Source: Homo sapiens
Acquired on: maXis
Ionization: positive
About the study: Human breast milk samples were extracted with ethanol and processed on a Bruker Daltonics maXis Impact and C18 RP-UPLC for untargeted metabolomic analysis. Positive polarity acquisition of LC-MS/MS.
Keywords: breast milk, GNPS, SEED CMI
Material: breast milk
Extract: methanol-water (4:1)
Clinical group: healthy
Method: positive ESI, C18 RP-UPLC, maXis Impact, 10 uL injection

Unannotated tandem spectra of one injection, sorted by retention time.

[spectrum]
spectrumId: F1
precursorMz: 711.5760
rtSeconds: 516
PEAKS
111.1158 / 1
133.1006 / 1
177.0065 / 1
210.8803 / 1
235.1740 / 1
251.0618 / 1
257.9316 / 1
293.3128 / 1
339.1826 / 2
351.2587 / 4
352.7488 / 1
353.2672 / 77
354.2695 / 15
366.1218 / 1
381.2992 / 100
381.3589 / 1
382.3033 / 24
383.3044 / 3
411.3462 / 3
426.8235 / 2
573.5185 / 1
709.4724 / 2

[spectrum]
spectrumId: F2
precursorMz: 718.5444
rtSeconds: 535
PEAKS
93.0722 / 7
109.1138 / 6
115.9669 / 7
136.1243 / 8
138.1585 / 7
184.0695 / 8
201.1576 / 6
213.0869 / 7
239.2396 / 16
240.2386 / 6
265.2518 / 15
266.2589 / 9
282.2782 / 9
313.2722 / 6
339.0127 / 7
339.2850 / 14
484.7898 / 6
575.5088 / 7
577.5223 / 100
578.5250 / 49
579.5286 / 13
716.5820 / 7

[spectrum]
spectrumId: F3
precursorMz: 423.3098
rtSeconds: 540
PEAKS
134.9988 / 10
148.9614 / 13
156.9818 / 13
158.9946 / 20
170.9948 / 14
172.9968 / 16
174.9908 / 32
176.9877 / 33
178.0133 / 8
181.0550 / 11
183.0295 / 9
183.0486 / 10
185.0093 / 14
185.0474 / 9
189.0105 / 23
191.0020 / 11
191.0246 / 19
199.0274 / 11
203.0208 / 19
227.0593 / 8
343.1896 / 13
423.3067 / 100

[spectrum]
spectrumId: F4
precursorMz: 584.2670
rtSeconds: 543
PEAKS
169.1073 / 1
184.0687 / 2
213.0987 / 2
213.7622 / 1
227.1179 / 4
269.1080 / 4
271.1087 / 4
271.1464 / 3
283.1100 / 1
284.1164 / 1
286.1302 / 23
287.1360 / 8
288.1374 / 3
297.1268 / 3
299.1405 / 100
299.1938 / 2
300.1420 / 16
346.1913 / 1
467.2503 / 2
510.2170 / 1
569.2372 / 2
584.2676 / 6

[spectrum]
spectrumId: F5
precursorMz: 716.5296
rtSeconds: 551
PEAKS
82.0757 / 4
109.1012 / 5
119.0872 / 4
123.1152 / 5
135.1166 / 5
149.1304 / 4
163.1476 / 4
177.1246 / 4
184.0745 / 17
193.1592 / 5
239.2432 / 12
263.2346 / 7
265.2529 / 9
282.2823 / 8
306.2801 / 6
329.1930 / 4
337.2854 / 5
575.5084 / 100
576.5083 / 39
577.5214 / 43
578.5218 / 13
713.5930 / 4

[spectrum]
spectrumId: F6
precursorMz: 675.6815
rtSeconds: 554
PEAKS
97.1022 / 4
114.0908 / 3
121.1014 / 3
135.1168 / 4
142.1228 / 4
149.1335 / 4
156.1393 / 5
163.1491 / 4
170.1545 / 7
177.1655 / 3
184.0744 / 99
184.1709 / 3
185.0775 / 4
212.2048 / 4
268.2645 / 4
282.2816 / 5
303.3061 / 19
304.3156 / 4
321.3180 / 34
322.3179 / 10
338.3442 / 100
339.3463 / 23

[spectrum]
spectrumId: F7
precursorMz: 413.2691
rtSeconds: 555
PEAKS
97.1069 / 5
109.1045 / 9
116.0012 / 7
133.9744 / 5
168.9837 / 5
170.0103 / 5
184.0730 / 10
186.9923 / 4
189.0171 / 38
190.0217 / 5
192.0814 / 5
193.0370 / 5
202.9610 / 5
249.2602 / 5
291.0273 / 5
301.1392 / 73
302.1397 / 10
313.9511 / 5
319.1568 / 5
321.1601 / 4
411.3535 / 5
413.2704 / 100

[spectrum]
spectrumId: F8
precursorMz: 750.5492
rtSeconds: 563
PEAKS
93.0734 / 6
107.0870 / 10
175.1307 / 7
184.0723 / 22
187.1485 / 7
203.1787 / 15
247.2076 / 8
287.2750 / 6
293.3135 / 6
361.2754 / 100
362.2793 / 12
363.2925 / 11
387.2935 / 15
388.2932 / 8
389.3005 / 9
390.2764 / 19
390.3061 / 7
604.5461 / 7
605.5440 / 6
606.5583 / 13
609.5240 / 9
610.5352 / 6

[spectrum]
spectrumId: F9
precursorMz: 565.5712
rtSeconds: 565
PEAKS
147.1430 / 5
209.1351 / 6
281.2971 / 24
282.2826 / 74
283.2830 / 20
299.3091 / 21
300.3058 / 4
309.3281 / 22
310.3113 / 100
311.3214 / 25
313.2756 / 4
327.3362 / 20
328.3440 / 5
348.9128 / 4
351.1790 / 4
426.8339 / 3
435.2665 / 3
443.2264 / 3
563.3945 / 7
565.5660 / 7

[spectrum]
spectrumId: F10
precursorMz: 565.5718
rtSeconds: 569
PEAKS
129.0602 / 3
151.1114 / 3
175.1106 / 3
179.1416 / 3
195.1114 / 3
201.1865 / 2
262.1850 / 3
265.2788 / 3
281.2979 / 25
282.2803 / 92
283.2869 / 16
284.2840 / 2
299.3098 / 31
300.3211 / 2
309.3265 / 19
310.3126 / 100
311.1359 / 3
311.3094 / 22
312.3289 / 3
327.3406 / 16
361.8213 / 3
529.4630 / 3

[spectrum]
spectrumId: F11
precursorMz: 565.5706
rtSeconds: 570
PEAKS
95.0828 / 3
119.0849 / 3
203.1785 / 3
247.1376 / 3
271.2632 / 3
277.2108 / 2
281.2995 / 11
282.2804 / 100
283.2846 / 12
284.0898 / 2
299.3067 / 13
300.3105 / 6
301.3210 / 2
309.3279 / 16
310.3134 / 72
310.3706 / 4
311.3162 / 20
327.3413 / 16
328.3517 / 2
389.1554 / 3
563.3868 / 2
565.5731 / 8

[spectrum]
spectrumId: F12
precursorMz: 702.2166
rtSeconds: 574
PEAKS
184.0749 / 97
223.0660 / 21
224.0640 / 11
225.0427 / 20
226.0437 / 13
267.0058 / 14
281.0515 / 23
285.0130 / 44
299.0651 / 52
313.2746 / 10
337.2703 / 9
339.2939 / 13
341.0242 / 13
355.0708 / 100
356.0738 / 28
357.0724 / 21
359.0324 / 53
360.0278 / 21
361.0281 / 12
371.1100 / 13
373.0836 / 10
429.0916 / 18

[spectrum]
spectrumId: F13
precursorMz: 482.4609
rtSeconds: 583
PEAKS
95.0894 / 1
107.0863 / 1
109.1137 / 1
121.1016 / 1
184.2016 / 1
200.2019 / 2
211.0271 / 1
224.2321 / 1
236.2385 / 20
237.2419 / 3
252.2692 / 10
253.2692 / 5
254.2472 / 3
255.2480 / 2
264.2699 / 100
265.2720 / 21
266.2831 / 1
282.2804 / 20
283.2890 / 3
340.2989 / 1
441.3121 / 1
480.5204 / 3

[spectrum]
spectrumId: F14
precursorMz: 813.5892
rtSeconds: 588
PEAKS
117.0906 / 11
157.1277 / 7
163.1150 / 6
175.1385 / 5
176.1381 / 6
184.0727 / 100
185.0770 / 7
186.1248 / 7
233.1754 / 19
255.1580 / 5
429.2882 / 6
448.3044 / 7
505.3500 / 6
563.3737 / 16
564.3937 / 6
621.4250 / 17
630.5605 / 6
677.4365 / 5
679.4687 / 12
680.4649 / 9
737.5084 / 10
795.5372 / 7

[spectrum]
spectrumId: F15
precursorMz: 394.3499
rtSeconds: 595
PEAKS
106.0681 / 1
109.0979 / 1
115.0120 / 1
117.9796 / 1
134.0974 / 12
135.0978 / 2
138.0933 / 1
227.1488 / 1
250.1610 / 1
251.1619 / 1
252.1708 / 1
313.2066 / 1
322.2560 / 7
323.2597 / 2
324.2655 / 1
355.2471 / 1
394.3491 / 100

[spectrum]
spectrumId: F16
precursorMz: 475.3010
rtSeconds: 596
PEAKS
109.1023 / 4
121.1052 / 4
137.1328 / 4
179.0952 / 4
179.1758 / 4
183.1853 / 5
201.1822 / 4
211.0736 / 4
229.1842 / 14
251.0478 / 100
252.0546 / 14
257.2165 / 19
269.0535 / 11
285.2383 / 8
307.1112 / 98
308.1140 / 24
361.2032 / 4
363.1736 / 66
364.1869 / 10
365.1660 / 3
419.2334 / 10

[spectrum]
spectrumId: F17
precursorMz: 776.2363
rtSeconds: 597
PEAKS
167.0559 / 12
223.0654 / 35
224.0644 / 9
225.0433 / 17
281.0544 / 12
285.0110 / 13
299.0640 / 51
300.0630 / 16
303.0215 / 14
341.0211 / 10
355.0726 / 100
356.0766 / 38
357.0680 / 11
359.0314 / 39
360.0316 / 12
361.0243 / 11
371.1033 / 36
372.1110 / 9
373.0886 / 14
374.0842 / 8
429.0985 / 13
430.0902 / 9

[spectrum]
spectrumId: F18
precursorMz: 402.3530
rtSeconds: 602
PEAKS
108.0555 / 11
108.0823 / 6
109.0662 / 6
121.0671 / 11
123.0423 / 7
136.0522 / 26
137.0602 / 100
138.0677 / 59
138.0912 / 6
149.0593 / 7
150.0700 / 30
150.0954 / 11
159.0805 / 7
163.0812 / 22
177.0916 / 73
178.0972 / 25
191.1096 / 18
192.1153 / 7
276.2121 / 8
373.3150 / 6
400.3583 / 8
402.3550 / 51

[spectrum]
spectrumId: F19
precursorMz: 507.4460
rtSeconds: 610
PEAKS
82.0675 / 5
95.0897 / 4
96.0875 / 3
99.0482 / 3
129.0947 / 4
137.1288 / 3
189.1660 / 3
210.2065 / 3
236.2375 / 5
245.2271 / 8
252.2695 / 13
263.2394 / 6
264.2704 / 100
265.2765 / 5
282.2786 / 17
318.8000 / 4
408.7925 / 3
471.4202 / 3
471.8118 / 3
474.4793 / 3
489.4312 / 3
492.4818 / 3

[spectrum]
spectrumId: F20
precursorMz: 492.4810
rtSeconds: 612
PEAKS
109.1030 / 2
138.0491 / 2
228.2369 / 3
229.2321 / 2
252.2668 / 15
253.2774 / 4
254.2512 / 2
264.2708 / 100
265.2720 / 31
266.2762 / 4
282.2840 / 11
283.2838 / 7
318.7902 / 4
319.7994 / 2
333.8465 / 2
336.8076 / 3
343.8186 / 2
354.8159 / 2
363.7909 / 4
381.7986 / 4
399.8083 / 2
408.7840 / 3

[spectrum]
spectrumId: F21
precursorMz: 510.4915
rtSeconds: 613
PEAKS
228.2345 / 1
236.2392 / 4
237.2439 / 1
252.2712 / 12
253.2746 / 2
264.2704 / 100
265.2729 / 20
266.2770 / 2
282.2807 / 16
283.2831 / 3
492.4750 / 1

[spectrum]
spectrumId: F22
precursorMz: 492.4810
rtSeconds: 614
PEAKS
93.0729 / 2
95.0882 / 7
114.0552 / 3
172.1652 / 3
178.0919 / 3
185.0141 / 3
211.2010 / 4
215.7905 / 3
236.2371 / 3
252.2711 / 10
264.2707 / 100
265.2730 / 13
282.2820 / 16
283.2900 / 3
284.2879 / 5
307.8029 / 3
308.8181 / 3
318.7935 / 3
319.7968 / 4
336.8098 / 6
363.7962 / 13
426.7924 / 4

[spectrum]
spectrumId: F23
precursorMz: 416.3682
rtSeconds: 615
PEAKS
107.0501 / 2
122.0736 / 4
123.0821 / 3
124.0882 / 1
135.0819 / 2
137.0636 / 1
149.0970 / 2
150.0690 / 19
151.0761 / 100
152.0809 / 9
163.0746 / 2
163.1123 / 1
164.0809 / 1
165.0920 / 1
173.0996 / 1
176.0824 / 2
177.0918 / 8
191.1077 / 24
192.1110 / 4
205.1208 / 4
416.3680 / 20

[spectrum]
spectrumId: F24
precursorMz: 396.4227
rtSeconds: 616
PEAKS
102.0895 / 5
107.0839 / 4
117.0800 / 5
172.1728 / 12
173.1424 / 4
184.0712 / 10
200.2005 / 3
228.2345 / 5
256.2609 / 4
257.2628 / 3
284.2978 / 9
313.1807 / 4
354.3765 / 4
394.3533 / 6
396.4239 / 100

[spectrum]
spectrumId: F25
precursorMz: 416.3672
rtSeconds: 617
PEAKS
122.0718 / 4
123.0804 / 3
135.0807 / 2
137.0612 / 2
149.0984 / 1
150.0678 / 20
151.0762 / 100
152.0811 / 12
163.0774 / 3
163.1132 / 1
164.0823 / 2
165.0885 / 2
173.0970 / 3
177.0920 / 8
191.1075 / 23
192.1108 / 2
205.1257 / 3
373.3114 / 1
416.3691 / 22

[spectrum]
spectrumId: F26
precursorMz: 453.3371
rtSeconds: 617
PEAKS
181.0161 / 6
185.0112 / 5
187.0372 / 100
188.0417 / 25
188.9812 / 5
189.0412 / 10
192.9197 / 5
205.0556 / 9
211.0712 / 7
237.1339 / 6
269.1374 / 6
271.1273 / 6
377.1901 / 6
453.3382 / 15

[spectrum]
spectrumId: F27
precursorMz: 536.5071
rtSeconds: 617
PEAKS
137.1291 / 4
174.9999 / 4
192.9764 / 4
194.0012 / 3
225.0953 / 4
233.2282 / 4
250.2549 / 13
251.2643 / 4
262.2554 / 100
263.2565 / 28
264.2662 / 10
280.2653 / 20
281.2990 / 5
282.2821 / 23
283.2781 / 4
307.1105 / 4
351.1485 / 4
363.1751 / 4
364.1721 / 4
367.1660 / 4
518.5045 / 4
533.4231 / 4

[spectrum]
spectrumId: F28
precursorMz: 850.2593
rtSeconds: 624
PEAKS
221.0865 / 9
223.0699 / 25
225.0424 / 15
267.0125 / 8
281.0534 / 8
282.0485 / 8
285.0120 / 22
286.0178 / 8
298.0821 / 11
299.0639 / 92
300.0627 / 19
341.0233 / 16
355.0728 / 100
356.0704 / 47
357.0705 / 24
359.0361 / 46
360.0347 / 16
371.1054 / 21
372.1005 / 18
373.0924 / 14
429.0899 / 34
445.1281 / 22

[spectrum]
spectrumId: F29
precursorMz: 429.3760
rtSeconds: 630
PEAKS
137.0956 / 5
149.0972 / 8
163.1138 / 7
164.0835 / 10
165.0919 / 100
166.0940 / 9
175.1122 / 8
177.0916 / 19
177.1284 / 4
187.1108 / 5
189.1275 / 3
191.1091 / 16
201.1296 / 4
205.1230 / 20
206.1285 / 4
215.1433 / 3
219.1386 / 10
233.1547 / 6
247.1690 / 4
275.2053 / 4
289.2173 / 4
429.3767 / 11

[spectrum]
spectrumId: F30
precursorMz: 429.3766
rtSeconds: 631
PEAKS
135.0824 / 3
136.0875 / 3
137.0973 / 7
149.0972 / 11
159.1181 / 3
163.1133 / 12
164.0844 / 13
165.0924 / 100
166.0959 / 10
175.1129 / 5
177.0924 / 15
177.1292 / 4
178.0955 / 2
187.1128 / 3
191.1081 / 17
201.1289 / 3
205.1240 / 17
219.1393 / 8
233.1557 / 4
247.1692 / 2
303.2350 / 2
429.3760 / 7

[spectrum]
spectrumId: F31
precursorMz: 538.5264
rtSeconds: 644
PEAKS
236.2399 / 6
237.2472 / 2
252.2714 / 12
253.2765 / 2
254.2516 / 2
256.2665 / 2
264.2716 / 100
265.2758 / 20
266.2784 / 1
282.2812 / 15
283.2831 / 3
502.4999 / 1
520.5134 / 2

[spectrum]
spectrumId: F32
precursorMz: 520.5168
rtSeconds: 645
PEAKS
115.9673 / 5
121.1009 / 4
185.0086 / 5
199.0101 / 4
215.0477 / 4
225.0430 / 4
235.0249 / 4
252.2731 / 21
253.2794 / 6
264.2713 / 100
265.2737 / 13
282.2845 / 21
283.2839 / 4
288.8732 / 4
311.1539 / 4
337.1589 / 4
421.1811 / 4

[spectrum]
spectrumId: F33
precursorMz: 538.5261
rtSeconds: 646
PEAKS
189.0051 / 1
224.2408 / 2
236.2413 / 5
252.2706 / 12
253.2724 / 2
256.2641 / 1
264.2711 / 100
265.2742 / 15
266.2750 / 3
282.2828 / 14
283.2892 / 1
285.2437 / 2
349.1610 / 1
520.5190 / 2

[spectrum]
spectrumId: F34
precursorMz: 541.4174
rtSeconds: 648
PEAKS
95.0993 / 6
134.9395 / 6
175.0059 / 6
175.0423 / 5
176.0596 / 5
184.9889 / 5
190.9998 / 7
191.0192 / 8
203.0348 / 5
209.0005 / 5
252.2706 / 12
264.2709 / 100
265.2711 / 17
282.2823 / 24
285.2476 / 6
327.1631 / 5
349.1588 / 5
351.1476 / 9
405.1747 / 5
405.2285 / 5
407.2184 / 5
484.2695 / 5

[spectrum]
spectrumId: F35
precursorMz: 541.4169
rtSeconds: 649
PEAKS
81.0713 / 7
166.9857 / 6
187.0057 / 6
202.9842 / 5
229.0919 / 6
231.0561 / 5
243.1032 / 5
252.2703 / 16
256.2690 / 5
264.2698 / 100
264.3175 / 5
265.2733 / 31
282.1268 / 6
282.2847 / 22
283.2877 / 8
285.0995 / 5
285.2457 / 10
299.2100 / 6
299.2982 / 5
313.2800 / 6
349.1589 / 15
351.1449 / 10

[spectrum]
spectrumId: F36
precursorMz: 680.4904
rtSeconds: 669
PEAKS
115.9797 / 3
147.1181 / 3
262.1289 / 4
291.2372 / 4
303.0233 / 5
307.1151 / 4
435.0344 / 4
439.2066 / 12
440.2192 / 8
495.2755 / 90
496.2760 / 15
499.2104 / 3
551.3355 / 100
552.3438 / 28
552.4073 / 3
553.3532 / 6
607.4041 / 55
608.4038 / 16
609.4075 / 6
663.4608 / 38
664.4677 / 13
665.4645 / 4

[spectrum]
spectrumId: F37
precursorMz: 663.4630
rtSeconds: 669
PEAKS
115.9653 / 4
137.1062 / 5
153.0932 / 4
159.1447 / 4
233.1771 / 13
253.1991 / 5
259.0573 / 5
383.1613 / 6
425.3079 / 5
439.2093 / 24
440.2184 / 15
441.2072 / 4
467.3104 / 5
495.2756 / 100
496.2827 / 19
497.2865 / 6
505.3302 / 5
551.3369 / 41
552.3488 / 17
553.3445 / 6
607.4095 / 19
608.4078 / 10

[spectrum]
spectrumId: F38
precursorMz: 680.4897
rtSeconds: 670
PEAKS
185.0125 / 4
185.0513 / 6
281.1135 / 4
339.1638 / 4
363.1936 / 6
383.1431 / 6
439.2060 / 37
440.2082 / 8
475.2782 / 6
479.2348 / 4
495.2767 / 93
496.2746 / 30
496.3454 / 5
497.2876 / 4
551.3371 / 100
552.3401 / 39
553.3453 / 8
607.4008 / 69
608.4100 / 52
609.4145 / 5
663.4647 / 28
664.4688 / 17

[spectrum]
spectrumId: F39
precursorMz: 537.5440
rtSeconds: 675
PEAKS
149.1060 / 2
182.9903 / 2
254.2473 / 1
281.2988 / 15
282.2835 / 100
282.3530 / 2
283.2879 / 10
284.3248 / 2
299.3098 / 14
300.3112 / 2

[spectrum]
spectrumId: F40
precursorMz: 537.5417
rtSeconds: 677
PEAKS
187.0350 / 3
279.3286 / 2
281.3016 / 17
282.2834 / 100
283.2879 / 18
299.3082 / 11
310.3245 / 3
519.5751 / 2
537.5368 / 5

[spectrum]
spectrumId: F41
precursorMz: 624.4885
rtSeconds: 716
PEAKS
121.1035 / 5
186.9566 / 5
189.0064 / 14
225.0950 / 5
230.0337 / 5
285.2144 / 5
311.1499 / 5
313.1476 / 5
313.2820 / 8
315.0730 / 5
349.9832 / 5
357.1882 / 5
455.9864 / 5
475.9858 / 5
477.9972 / 6
484.2615 / 8
498.2833 / 5
540.0112 / 17
557.8034 / 5
558.0266 / 6
577.5248 / 7
622.0315 / 100

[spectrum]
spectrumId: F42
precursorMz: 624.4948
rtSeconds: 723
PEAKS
289.9449 / 1
313.2750 / 1
331.9536 / 1
339.2856 / 2
351.9610 / 1
352.9518 / 1
353.9544 / 2
393.9733 / 3
413.9771 / 4
455.9885 / 4
457.9891 / 1
475.9944 / 2
477.9901 / 4
540.0085 / 13
541.0075 / 2
558.0145 / 5
622.0298 / 100
622.1425 / 1

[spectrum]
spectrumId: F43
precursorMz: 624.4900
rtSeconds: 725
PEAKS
289.9447 / 1
331.9537 / 2
351.9604 / 1
393.9713 / 3
413.9789 / 1
415.9704 / 2
455.9859 / 2
475.9935 / 2
477.9905 / 5
540.0070 / 14
541.0110 / 1
558.0181 / 4
622.0298 / 100

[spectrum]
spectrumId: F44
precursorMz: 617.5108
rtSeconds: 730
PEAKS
90.9781 / 5
184.8883 / 4
190.0144 / 4
206.9026 / 4
226.9525 / 6
252.2664 / 4
264.2689 / 7
265.2842 / 4
298.8423 / 3
305.2495 / 4
313.2784 / 12
314.0742 / 4
320.8791 / 4
322.9695 / 4
335.2530 / 7
339.2925 / 12
345.8592 / 4
388.8628 / 4
460.2328 / 5
517.7798 / 4
540.0083 / 3
617.5101 / 100
